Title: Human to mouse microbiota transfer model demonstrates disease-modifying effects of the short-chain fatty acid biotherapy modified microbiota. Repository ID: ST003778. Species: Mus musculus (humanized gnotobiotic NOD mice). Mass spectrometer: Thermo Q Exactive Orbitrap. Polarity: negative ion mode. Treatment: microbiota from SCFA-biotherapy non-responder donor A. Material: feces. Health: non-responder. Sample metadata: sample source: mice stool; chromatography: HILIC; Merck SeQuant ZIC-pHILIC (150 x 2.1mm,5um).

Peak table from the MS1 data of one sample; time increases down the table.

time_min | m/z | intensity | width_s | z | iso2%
0.98 | 132.0566 | 2.7e5 | 14 | - | -
0.99 | 106.0409 | 2.4e6 | 14 | 1 | -
0.99 | 109.0406 | 4.4e5 | 14 | - | -
0.99 | 107.0361 | 4.1e5 | 9 | - | -
0.99 | 145.0517 | 2.6e5 | 8 | - | -
0.99 | 96.9696 | 2.3e5 | 69 | - | -
2.14 | 107.0361 | 2.6e5 | 8 | - | -
2.79 | 107.0361 | 2.8e5 | 9 | - | -
2.87 | 106.0409 | 1.5e6 | 5 | - | -
2.94 | 487.3052 | 8.7e5 | 11 | 1 | 37
3.08 | 576.4709 | 4.6e5 | 9 | - | -
3.09 | 461.2481 | 2.3e6 | 18 | 1 | -
3.09 | 666.0591 | 1.6e6 | 14 | 1 | -
3.09 | 865.5007 | 1.5e6 | 14 | 1 | 25
3.09 | 738.5062 | 1.5e6 | 17 | - | -
3.09 | 815.4961 | 6.7e5 | 12 | - | -
3.09 | 817.5026 | 6.6e5 | 12 | 1 | -
3.09 | 387.1559 | 3.1e5 | 9 | - | -
3.09 | 588.4694 | 2.9e5 | 7 | - | -
3.11 | 714.5093 | 6.4e5 | 10 | 1 | -
3.11 | 529.6419 | 5.9e5 | 11 | - | -
3.11 | 453.3585 | 2.5e5 | 6 | - | -
3.12 | 575.4660 | 1.3e6 | 14 | - | -
3.12 | 569.4753 | 6.9e5 | 9 | - | -
3.14 | 573.4517 | 1.6e6 | 14 | - | -
3.14 | 740.5155 | 6.0e5 | 9 | - | -
3.14 | 549.4516 | 4.9e5 | 8 | - | -
3.14 | 608.4600 | 4.4e5 | 7 | - | -
3.14 | 602.4447 | 4.1e5 | 9 | - | -
3.14 | 541.3183 | 3.7e5 | 6 | - | -
3.14 | 539.2992 | 3.2e5 | 4 | - | -
3.16 | 461.7508 | 1.4e6 | 15 | - | -
3.16 | 481.3323 | 3.9e5 | 9 | - | -
3.16 | 435.2324 | 3.6e5 | 10 | - | -
3.17 | 475.2884 | 1.6e6 | 13 | - | -
3.17 | 553.3431 | 6.2e5 | 7 | - | -
3.17 | 459.2767 | 6.0e5 | 5 | - | -
3.17 | 496.3144 | 5.2e5 | 5 | - | -
3.17 | 461.3263 | 3.7e5 | 5 | - | -
3.19 | 591.4623 | 2.3e6 | 14 | 1 | -
3.19 | 467.3058 | 1.9e6 | 12 | 1 | -
3.19 | 463.2881 | 1.5e6 | 10 | - | -
3.19 | 574.4521 | 1.3e6 | 13 | - | -
3.19 | 489.2753 | 1.0e6 | 12 | - | -
3.19 | 549.3212 | 8.4e5 | 7 | - | -
3.20 | 589.4458 | 1.6e6 | 11 | - | -
3.20 | 109.0405 | 1.1e6 | 5 | - | -
3.20 | 921.5701 | 1.0e6 | 6 | - | -
3.20 | 446.3344 | 5.9e5 | 5 | - | -
3.22 | 552.3365 | 2.5e6 | 13 | - | -
3.22 | 551.3355 | 9.2e5 | 10 | - | -
3.23 | 337.3112 | 2.2e6 | 15 | - | -
3.23 | 339.1998 | 1.8e6 | 9 | - | -
3.23 | 607.4572 | 1.5e6 | 11 | - | -
3.26 | 281.2981 | 2.5e6 | 6 | - | -
3.26 | 285.2708 | 1.8e6 | 5 | - | -
3.26 | 498.2971 | 1.5e6 | 5 | - | -
3.26 | 328.2552 | 1.3e6 | 5 | - | -
3.28 | 469.2562 | 2.2e6 | 4 | - | -
3.28 | 919.5588 | 2.1e6 | 14 | - | -
3.28 | 685.3593 | 1.9e6 | 6 | - | -
3.28 | 441.3006 | 1.7e6 | 8 | - | -
3.58 | 225.1854 | 2.2e6 | 7 | - | -
3.61 | 361.2382 | 2.2e6 | 5 | - | -
3.62 | 374.2437 | 2.1e6 | 10 | - | -
3.64 | 235.1704 | 2.2e6 | 35 | - | -
3.65 | 493.3320 | 2.4e6 | 15 | - | -
3.65 | 311.2954 | 2.4e6 | 34 | - | -
3.68 | 226.6137 | 1.6e6 | 8 | - | -
3.70 | 549.2881 | 2.2e6 | 27 | - | -
3.74 | 262.1399 | 2.2e6 | 9 | - | -
3.74 | 461.3622 | 1.9e6 | 14 | - | -
3.76 | 529.2823 | 2.0e6 | 7 | - | -
3.76 | 342.1778 | 2.0e6 | 10 | - | -
3.77 | 305.1754 | 2.5e6 | 23 | - | -
3.77 | 281.2067 | 2.3e6 | 5 | - | -
3.79 | 447.3119 | 2.3e6 | 5 | - | -
3.79 | 507.2737 | 1.7e6 | 9 | - | -
3.82 | 373.2378 | 1.9e6 | 21 | - | -
3.82 | 637.5372 | 1.7e6 | 6 | - | -
3.82 | 373.2586 | 1.7e6 | 7 | - | -
3.83 | 567.4631 | 2.2e6 | 9 | - | -
3.83 | 91.0398 | 9.5e5 | 6 | - | -
3.85 | 275.1486 | 2.1e6 | 30 | - | -
3.86 | 314.1197 | 2.1e6 | 16 | - | -
3.88 | 551.3041 | 2.5e6 | 41 | - | -
3.88 | 325.1833 | 1.6e6 | 17 | - | -
3.88 | 285.2706 | 1.5e6 | 7 | - | -
3.88 | 557.3291 | 1.4e6 | 14 | - | -
3.90 | 330.1337 | 1.9e6 | 5 | - | -
3.90 | 479.2835 | 1.8e6 | 8 | - | -
3.90 | 376.2233 | 1.3e6 | 5 | - | -
3.91 | 498.2912 | 1.7e6 | 4 | - | -
3.93 | 478.2941 | 2.3e6 | 40 | - | -
3.93 | 307.1912 | 2.0e6 | 11 | - | -
3.94 | 255.1603 | 2.2e6 | 17 | - | -
3.94 | 475.3412 | 1.6e6 | 10 | - | -
3.96 | 256.1402 | 2.0e6 | 12 | - | -
3.96 | 188.1015 | 1.4e6 | 13 | - | -
3.97 | 269.1757 | 2.5e6 | 47 | - | -
3.97 | 462.2979 | 2.1e6 | 15 | - | -
3.97 | 391.2116 | 1.9e6 | 9 | - | -
3.97 | 278.2357 | 1.9e6 | 5 | - | -
3.97 | 571.2885 | 1.9e6 | 8 | - | -
3.97 | 354.2729 | 1.7e6 | 43 | - | -
4.00 | 533.2989 | 1.5e6 | 10 | - | -
4.03 | 436.2824 | 2.4e6 | 45 | - | -
4.05 | 281.2996 | 2.5e6 | 13 | - | -
4.05 | 515.3001 | 2.5e6 | 12 | - | -
4.05 | 199.1339 | 2.1e6 | 32 | - | -
4.05 | 227.1286 | 1.8e6 | 17 | - | -
4.06 | 281.2743 | 2.3e6 | 5 | - | -
4.06 | 580.3255 | 2.1e6 | 42 | - | -
4.06 | 342.1772 | 2.0e6 | 5 | - | -
4.08 | 584.3556 | 2.3e6 | 11 | - | -
4.08 | 376.1871 | 1.7e6 | 5 | - | -
4.08 | 285.2430 | 1.6e6 | 4 | - | -
4.08 | 637.5390 | 1.6e6 | 8 | - | -
4.08 | 225.1607 | 1.5e6 | 7 | - | -
4.09 | 281.1981 | 2.1e6 | 6 | - | -
4.09 | 447.3113 | 2.1e6 | 35 | - | -
4.09 | 342.2394 | 1.9e6 | 7 | - | -
4.09 | 356.2887 | 1.7e6 | 14 | - | -
4.09 | 374.1718 | 1.2e6 | 6 | - | -
4.11 | 226.1118 | 2.3e6 | 10 | - | -
4.11 | 94.9804 | 1.8e6 | 46 | - | -
4.11 | 357.2280 | 1.7e6 | 6 | - | -
4.11 | 459.3112 | 1.2e6 | 5 | - | -
4.11 | 498.2930 | 1.2e6 | 6 | - | -
4.12 | 489.2802 | 1.9e6 | 32 | - | -
4.12 | 484.2769 | 1.5e6 | 6 | - | -
4.12 | 328.2201 | 1.3e6 | 7 | - | -
4.14 | 219.1752 | 2.5e6 | 33 | - | -
4.14 | 476.2402 | 2.4e6 | 14 | - | -
4.14 | 636.5277 | 2.1e6 | 11 | - | -
4.14 | 353.2335 | 1.6e6 | 33 | - | -
4.14 | 349.6916 | 1.5e6 | 13 | - | -
4.14 | 475.3415 | 1.5e6 | 14 | - | -
4.14 | 519.3220 | 1.3e6 | 5 | - | -
4.15 | 557.3287 | 2.4e6 | 33 | - | -
4.15 | 472.3505 | 2.0e6 | 38 | - | -
4.15 | 513.2865 | 1.4e6 | 10 | - | -
4.15 | 255.6345 | 1.3e6 | 17 | - | -
4.15 | 267.1597 | 1.1e6 | 5 | - | -
4.15 | 234.6109 | 1.1e6 | 6 | - | -
4.17 | 596.3538 | 1.5e6 | 27 | - | -
4.17 | 375.2176 | 1.3e6 | 6 | - | -
4.18 | 584.3560 | 2.0e6 | 26 | - | -
4.18 | 327.2529 | 2.0e6 | 6 | - | -
4.18 | 439.1808 | 1.5e6 | 8 | - | -
4.18 | 341.1950 | 1.4e6 | 9 | - | -
4.20 | 593.3333 | 2.3e6 | 24 | - | -
4.20 | 322.2745 | 1.4e6 | 9 | - | -
4.21 | 194.0783 | 1.0e6 | 7 | - | -
4.23 | 390.2029 | 1.5e6 | 24 | - | -
4.23 | 322.7458 | 1.1e6 | 10 | - | -
4.24 | 242.1762 | 1.3e6 | 14 | - | -
4.26 | 249.0961 | 1.7e6 | 10 | - | -
4.26 | 490.2182 | 1.6e6 | 23 | - | -
4.26 | 376.1877 | 1.4e6 | 13 | - | -
4.26 | 403.2482 | 1.3e6 | 8 | - | -
4.26 | 276.1209 | 1.3e6 | 19 | - | -
4.26 | 254.1522 | 1.3e6 | 7 | - | -
4.26 | 431.0973 | 1.1e6 | 6 | - | -
4.27 | 449.3266 | 2.4e6 | 34 | - | -
4.27 | 455.3524 | 1.5e6 | 16 | - | -
4.27 | 401.2530 | 1.5e6 | 11 | - | -
4.27 | 316.2574 | 1.2e6 | 9 | - | -
4.27 | 325.2380 | 1.1e6 | 6 | - | -
4.29 | 256.1274 | 1.7e6 | 32 | - | -
4.29 | 471.3121 | 1.2e6 | 7 | - | -
4.30 | 606.4081 | 2.2e6 | 37 | - | -
4.30 | 327.2527 | 1.9e6 | 5 | - | -
4.30 | 283.1905 | 1.6e6 | 12 | - | -
4.30 | 445.3314 | 1.3e6 | 5 | - | -
4.30 | 91.0398 | 8.1e5 | 6 | - | -
4.32 | 391.2116 | 2.4e6 | 39 | - | -
4.32 | 518.3192 | 2.3e6 | 36 | - | -
4.32 | 313.1084 | 2.1e6 | 27 | - | -
4.32 | 374.1718 | 1.5e6 | 24 | - | -
4.32 | 277.1292 | 1.4e6 | 15 | - | -
4.32 | 620.3000 | 1.3e6 | 11 | - | -
4.32 | 564.2703 | 1.1e6 | 9 | - | -
4.32 | 195.5875 | 1.1e6 | 10 | - | -
4.33 | 512.2689 | 2.1e6 | 45 | - | -
4.33 | 456.2605 | 2.1e6 | 14 | - | -
4.33 | 511.3263 | 1.9e6 | 7 | - | -
4.33 | 295.1550 | 1.6e6 | 11 | - | -
4.33 | 324.2176 | 1.2e6 | 18 | - | -
4.33 | 225.1605 | 1.2e6 | 18 | - | -
4.35 | 377.2325 | 1.8e6 | 21 | - | -
4.35 | 516.2891 | 1.6e6 | 9 | - | -
4.35 | 333.1474 | 1.5e6 | 12 | - | -
4.35 | 351.2176 | 1.5e6 | 7 | - | -
4.36 | 299.1861 | 1.8e6 | 5 | - | -
4.36 | 796.4549 | 1.5e6 | 11 | - | -
4.36 | 397.2582 | 1.5e6 | 7 | - | -
4.36 | 462.2982 | 1.3e6 | 13 | - | -
4.36 | 259.1817 | 1.2e6 | 11 | - | -
4.36 | 389.2500 | 1.1e6 | 8 | - | -
4.36 | 413.2079 | 1.1e6 | 12 | - | -
4.36 | 214.1085 | 1.0e6 | 19 | - | -
4.38 | 264.1654 | 1.7e6 | 6 | - | -
4.38 | 357.1666 | 1.4e6 | 14 | - | -
4.39 | 504.3398 | 1.6e6 | 24 | - | -
4.39 | 519.3243 | 1.5e6 | 14 | - | -
4.41 | 445.1997 | 2.4e6 | 38 | - | -
4.41 | 299.0561 | 2.3e6 | 18 | - | -
4.41 | 532.3013 | 1.7e6 | 23 | - | -
4.41 | 305.1749 | 1.4e6 | 8 | - | -
4.41 | 169.0870 | 1.2e6 | 5 | - | -
4.42 | 389.2708 | 1.7e6 | 19 | - | -
4.42 | 327.2530 | 1.7e6 | 16 | - | -
4.42 | 582.3393 | 1.5e6 | 32 | - | -
4.42 | 241.1336 | 1.3e6 | 9 | - | -
4.42 | 403.2481 | 1.2e6 | 5 | - | -
4.44 | 263.6322 | 2.2e6 | 33 | - | -
4.44 | 278.1809 | 1.8e6 | 29 | - | -
4.44 | 296.6654 | 1.6e6 | 15 | - | -
4.44 | 450.2621 | 1.5e6 | 21 | - | -
4.44 | 343.6747 | 1.4e6 | 9 | - | -
4.44 | 460.2831 | 1.3e6 | 9 | - | -
4.44 | 326.1720 | 1.3e6 | 8 | - | -
4.44 | 447.3460 | 1.3e6 | 16 | - | -
4.45 | 275.1308 | 1.9e6 | 11 | - | -
4.45 | 394.2303 | 1.6e6 | 14 | - | -
4.47 | 795.4515 | 2.5e6 | 31 | - | -
4.47 | 375.2748 | 2.2e6 | 34 | - | -
4.47 | 463.3054 | 1.4e6 | 9 | - | -
4.48 | 332.2522 | 1.7e6 | 15 | - | -
4.48 | 487.3065 | 1.6e6 | 21 | - | -
4.48 | 289.1118 | 1.5e6 | 10 | - | -
4.48 | 459.3117 | 1.3e6 | 8 | - | -
4.50 | 351.2170 | 1.7e6 | 20 | - | -
4.50 | 475.2563 | 1.5e6 | 8 | - | -
4.50 | 408.2115 | 9.3e5 | 6 | - | -
4.51 | 675.8052 | 2.4e6 | 12 | - | -
4.51 | 442.2806 | 1.9e6 | 24 | - | -
4.51 | 271.1547 | 1.1e6 | 10 | - | -
4.51 | 275.2014 | 1.1e6 | 10 | - | -
4.54 | 911.4985 | 1.9e6 | 22 | - | -
4.54 | 464.3091 | 1.5e6 | 18 | - | -
4.56 | 301.1443 | 2.4e6 | 20 | - | -
4.56 | 314.2089 | 1.8e6 | 19 | - | -
4.56 | 197.1183 | 1.7e6 | 26 | - | -
4.56 | 425.2509 | 1.6e6 | 32 | - | -
4.56 | 796.4560 | 1.4e6 | 9 | - | -
4.59 | 279.1822 | 2.5e6 | 5 | - | -
4.59 | 429.2031 | 1.6e6 | 10 | - | -
4.59 | 593.3344 | 1.2e6 | 8 | - | -
4.59 | 469.3310 | 1.2e6 | 7 | - | -
4.60 | 392.2886 | 2.1e6 | 30 | - | -
4.60 | 219.0861 | 2.0e6 | 28 | - | -
4.60 | 403.2482 | 1.1e6 | 5 | - | -
4.62 | 573.7746 | 2.5e6 | 9 | - | -
4.62 | 942.5122 | 2.2e6 | 14 | - | -
4.62 | 242.0900 | 1.7e6 | 29 | - | -
4.62 | 537.3272 | 1.5e6 | 14 | - | -
4.62 | 580.3249 | 1.5e6 | 5 | - | -
4.62 | 463.3061 | 1.2e6 | 7 | - | -
4.63 | 289.1120 | 1.9e6 | 8 | - | -
4.63 | 519.3288 | 1.6e6 | 18 | - | -
4.63 | 253.0719 | 1.5e6 | 7 | - | -
4.63 | 264.1651 | 1.2e6 | 4 | - | -
4.63 | 377.0869 | 1.2e6 | 5 | - | -
4.65 | 450.2968 | 2.5e6 | 11 | - | -
4.65 | 675.3046 | 2.3e6 | 19 | - | -
4.65 | 558.2674 | 2.2e6 | 25 | - | -
4.65 | 115.0762 | 1.7e6 | 5 | - | -
4.65 | 277.1284 | 1.5e6 | 9 | - | -
4.65 | 367.2481 | 1.2e6 | 7 | - | -
4.66 | 373.1688 | 2.3e6 | 14 | - | -
4.68 | 373.2590 | 2.5e6 | 48 | - | -
4.68 | 309.1466 | 2.5e6 | 8 | - | -
4.68 | 169.0869 | 2.2e6 | 6 | - | -
4.68 | 365.1965 | 2.2e6 | 17 | - | -
4.68 | 300.1928 | 2.1e6 | 10 | - | -
4.68 | 239.6174 | 2.1e6 | 5 | - | -
4.68 | 276.6382 | 2.1e6 | 5 | - | -
4.68 | 317.1971 | 2.0e6 | 8 | - | -
4.68 | 242.1418 | 2.0e6 | 6 | - | -
4.68 | 330.2031 | 2.0e6 | 10 | - | -
4.68 | 315.1816 | 1.9e6 | 6 | - | -
4.68 | 253.1447 | 1.9e6 | 14 | - | -
4.68 | 256.0652 | 1.8e6 | 7 | - | -
4.68 | 389.2532 | 1.8e6 | 6 | - | -
4.68 | 154.0622 | 1.8e6 | 5 | - | -
4.68 | 445.2448 | 1.7e6 | 8 | - | -
4.68 | 293.1508 | 1.6e6 | 6 | - | -
4.68 | 405.1907 | 1.6e6 | 4 | - | -
4.68 | 561.4881 | 1.6e6 | 5 | - | -
4.68 | 129.0556 | 1.5e6 | 10 | - | -
4.68 | 299.1861 | 1.4e6 | 11 | - | -
4.68 | 237.1244 | 1.4e6 | 8 | - | -
4.68 | 472.7464 | 1.4e6 | 12 | - | -
4.68 | 409.2590 | 1.3e6 | 7 | - | -
4.68 | 353.1735 | 1.2e6 | 10 | - | -
4.68 | 193.1159 | 1.2e6 | 5 | - | -
4.69 | 554.2822 | 2.5e6 | 7 | - | -
4.69 | 353.1967 | 2.5e6 | 10 | - | -
4.69 | 417.2496 | 2.5e6 | 5 | - | -
4.69 | 369.1923 | 2.5e6 | 7 | - | -
4.69 | 183.1027 | 2.4e6 | 6 | - | -
4.69 | 379.2120 | 2.4e6 | 8 | - | -
4.69 | 227.0837 | 2.4e6 | 7 | - | -
4.69 | 305.6264 | 2.3e6 | 5 | - | -
4.69 | 434.2563 | 2.2e6 | 5 | - | -
4.69 | 381.1911 | 2.2e6 | 10 | - | -
4.69 | 232.6423 | 2.1e6 | 5 | - | -
4.69 | 203.1288 | 2.1e6 | 11 | - | -
4.69 | 245.6445 | 2.1e6 | 5 | - | -
4.69 | 336.1554 | 2.1e6 | 5 | - | -
4.69 | 233.1017 | 2.1e6 | 7 | - | -
4.69 | 329.1968 | 2.0e6 | 5 | - | -
4.69 | 293.1330 | 2.0e6 | 5 | - | -
4.69 | 381.2284 | 2.0e6 | 10 | - | -
4.69 | 233.1171 | 2.0e6 | 20 | - | -
4.69 | 297.1467 | 1.9e6 | 6 | - | -
4.69 | 203.1002 | 1.9e6 | 5 | - | -
4.69 | 362.2266 | 1.9e6 | 5 | - | -
4.69 | 222.5929 | 1.9e6 | 6 | - | -
4.69 | 489.2708 | 1.9e6 | 7 | - | -
4.69 | 553.3226 | 1.9e6 | 15 | - | -
4.69 | 418.1902 | 1.9e6 | 5 | - | -
4.69 | 209.1184 | 1.8e6 | 8 | - | -
4.69 | 339.1794 | 1.8e6 | 12 | - | -
4.69 | 313.1652 | 1.8e6 | 5 | - | -
4.69 | 241.1340 | 1.7e6 | 14 | - | -
4.69 | 202.0757 | 1.7e6 | 4 | - | -
4.69 | 403.2320 | 1.7e6 | 6 | - | -
4.69 | 392.2155 | 1.7e6 | 9 | - | -
4.69 | 367.1758 | 1.7e6 | 6 | - | -
4.69 | 199.1157 | 1.7e6 | 14 | - | -
4.69 | 185.1182 | 1.7e6 | 8 | - | -
4.69 | 332.1208 | 1.6e6 | 6 | - | -
4.69 | 233.6044 | 1.6e6 | 11 | - | -
4.69 | 191.1000 | 1.5e6 | 7 | - | -
4.69 | 323.1617 | 1.5e6 | 32 | - | -
4.69 | 431.2293 | 1.5e6 | 14 | - | -
4.69 | 157.0869 | 1.4e6 | 8 | - | -
4.69 | 201.1129 | 1.4e6 | 8 | - | -
4.69 | 197.0914 | 1.4e6 | 10 | - | -
4.69 | 480.2416 | 1.4e6 | 8 | - | -
4.69 | 120.0124 | 1.3e6 | 6 | - | -
4.69 | 245.1389 | 1.3e6 | 8 | - | -
4.69 | 241.0985 | 1.3e6 | 5 | - | -
4.69 | 224.0926 | 1.3e6 | 11 | - | -
4.69 | 285.2067 | 1.3e6 | 14 | - | -
4.69 | 279.1356 | 1.2e6 | 8 | - | -
4.69 | 213.1133 | 1.2e6 | 7 | - | -
4.69 | 228.0918 | 1.2e6 | 5 | - | -
4.69 | 187.0968 | 1.2e6 | 7 | - | -
4.69 | 267.1601 | 1.2e6 | 5 | - | -
4.69 | 229.1082 | 1.2e6 | 8 | - | -
4.69 | 247.6149 | 1.2e6 | 7 | - | -
4.71 | 601.2875 | 2.5e6 | 33 | - | -
4.71 | 448.2378 | 2.5e6 | 5 | - | -
4.71 | 260.6155 | 2.5e6 | 4 | - | -
4.71 | 539.2498 | 2.4e6 | 9 | - | -
4.71 | 355.2125 | 2.2e6 | 9 | - | -
4.71 | 203.5851 | 2.1e6 | 5 | - | -
4.71 | 211.0978 | 2.0e6 | 9 | - | -
4.71 | 163.1052 | 2.0e6 | 6 | - | -
4.71 | 490.2190 | 2.0e6 | 23 | - | -
4.71 | 236.0892 | 1.8e6 | 5 | - | -
4.71 | 368.1786 | 1.8e6 | 6 | - | -
4.71 | 357.1671 | 1.7e6 | 14 | - | -
4.71 | 340.1867 | 1.6e6 | 40 | - | -
4.71 | 371.2076 | 1.4e6 | 5 | - | -
4.71 | 326.1723 | 1.2e6 | 27 | - | -
4.71 | 276.1399 | 1.2e6 | 6 | - | -
4.71 | 287.1498 | 1.1e6 | 15 | - | -
4.71 | 363.1794 | 9.1e5 | 9 | - | -
4.71 | 256.1400 | 8.7e5 | 10 | - | -
4.72 | 479.2382 | 1.9e6 | 7 | - | -
4.72 | 299.1497 | 1.6e6 | 10 | - | -
4.72 | 264.6236 | 1.6e6 | 5 | - | -
4.72 | 131.0712 | 1.4e6 | 7 | - | -
4.72 | 429.2073 | 1.4e6 | 6 | - | -
4.72 | 283.6644 | 1.2e6 | 5 | - | -
4.75 | 225.1606 | 1.1e6 | 22 | - | -
4.75 | 503.2515 | 1.1e6 | 11 | - | -
4.77 | 322.1160 | 7.2e5 | 5 | - | -
4.78 | 573.7742 | 1.1e6 | 5 | - | -
4.78 | 257.0679 | 4.9e5 | 7 | - | -
4.80 | 449.3266 | 1.0e6 | 15 | - | -
4.80 | 296.2314 | 7.9e5 | 5 | - | -
4.80 | 311.2954 | 5.4e5 | 10 | - | -
4.81 | 487.3068 | 8.5e5 | 10 | - | -
4.81 | 580.3254 | 6.7e5 | 9 | - | -
4.81 | 280.2198 | 6.6e5 | 8 | - | -
4.83 | 299.0563 | 1.1e6 | 15 | - | -
4.83 | 371.2184 | 9.5e5 | 9 | - | -
4.83 | 369.2642 | 9.4e5 | 13 | - | -
4.83 | 315.2542 | 7.4e5 | 12 | - | -
4.85 | 112.9854 | 1.5e6 | 14 | - | -
4.85 | 556.3259 | 1.5e6 | 14 | - | -
4.85 | 480.3114 | 1.5e6 | 15 | - | -
4.85 | 100.9854 | 1.0e6 | 13 | - | -
4.85 | 303.0900 | 7.5e5 | 11 | - | -
